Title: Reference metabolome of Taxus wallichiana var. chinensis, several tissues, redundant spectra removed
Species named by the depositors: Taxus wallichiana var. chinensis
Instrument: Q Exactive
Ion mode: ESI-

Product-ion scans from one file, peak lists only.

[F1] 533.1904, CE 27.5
78.959 24
96.960 999
435.223 31

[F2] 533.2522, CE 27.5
53.929 18
55.078 19
55.891 20
74.025 23
86.087 21
132.178 20
167.166 27
445.741 26
533.252 999

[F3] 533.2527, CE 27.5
56.331 14
81.822 20
112.837 19
118.482 19
309.152 19
453.396 21
533.253 999

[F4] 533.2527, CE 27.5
71.014 24
89.024 42
97.906 24
99.009 50
207.842 30
357.763 25
361.120 25
385.401 26
533.251 999

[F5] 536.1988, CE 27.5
61.988 999
165.092 44

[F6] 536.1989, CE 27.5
61.988 999

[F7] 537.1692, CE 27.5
279.102 92
307.096 111
322.121 999

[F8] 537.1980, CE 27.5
57.034 28
59.014 506
71.014 269
73.029 65
85.029 73
89.024 410
101.025 222
113.024 158
119.035 151
121.029 51
121.066 30
122.037 27
143.035 28
149.024 80
150.032 590
151.040 34
151.061 67
161.046 60
161.097 60
163.076 111
164.048 71
165.056 999
179.057 100
180.044 102
191.056 207
191.072 75
195.066 340
312.099 27
324.101 91
327.125 150
329.104 82
339.125 285
360.122 69
375.146 179
489.174 35
519.189 67

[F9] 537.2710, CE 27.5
50.381 21
50.612 26
59.014 999
63.473 24
63.633 27
71.863 25
144.824 28
213.576 24
322.534 25

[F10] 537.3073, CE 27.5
59.014 999

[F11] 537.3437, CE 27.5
59.014 999
477.322 129
537.345 216

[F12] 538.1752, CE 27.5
99.926 26
116.929 999
393.228 35
420.240 29

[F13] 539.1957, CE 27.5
99.926 26
116.929 999

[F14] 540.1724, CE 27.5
59.014 29
61.988 999

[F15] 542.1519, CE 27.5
59.014 36
61.988 999

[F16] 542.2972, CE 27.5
59.014 61
61.988 999
83.050 39
159.103 33
160.106 27
482.311 111

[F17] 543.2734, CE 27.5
119.050 696
145.030 22
163.040 999
507.296 654

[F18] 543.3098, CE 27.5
79.512 20
105.541 23
137.476 20
457.750 21
543.310 999

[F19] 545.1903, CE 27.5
61.988 66
78.959 65
79.957 21
96.960 999
96.969 155
121.030 28

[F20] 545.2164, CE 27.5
59.014 143
61.988 247
81.046 26
121.030 999
243.906 26
303.785 28
528.658 37
545.219 48

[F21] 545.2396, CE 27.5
121.030 999

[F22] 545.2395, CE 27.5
59.014 165
61.988 112
121.030 999
305.138 55
545.241 77

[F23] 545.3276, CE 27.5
71.064 21
84.102 20
136.072 22
141.833 21
145.041 21
177.994 21
231.103 407
313.144 171
328.129 32
328.168 999
365.408 24
545.327 109

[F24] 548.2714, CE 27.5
61.988 999
249.187 21
250.189 59

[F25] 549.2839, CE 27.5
64.033 167
105.928 208
132.903 172
333.663 189
336.210 181
399.829 205
422.323 208
549.284 999

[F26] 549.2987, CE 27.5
103.912 30
128.108 859
130.042 57
159.063 30
202.027 455
267.828 29
328.168 34
331.143 999
549.300 247

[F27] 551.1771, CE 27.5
93.071 29
125.024 36
171.103 42
183.103 999
201.113 51
227.094 41
228.114 25
245.103 989
305.064 24
398.186 24
539.796 29

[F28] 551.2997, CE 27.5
55.384 104
64.294 121
66.642 124
72.419 142
76.713 124
80.770 121
82.632 114
83.782 121
84.607 130
85.634 113
101.402 130
123.773 149
176.153 121
186.833 145
551.302 999

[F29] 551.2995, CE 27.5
54.947 72
113.935 94
118.088 85
228.971 92
551.301 999

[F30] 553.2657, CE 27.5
59.014 999
553.267 39
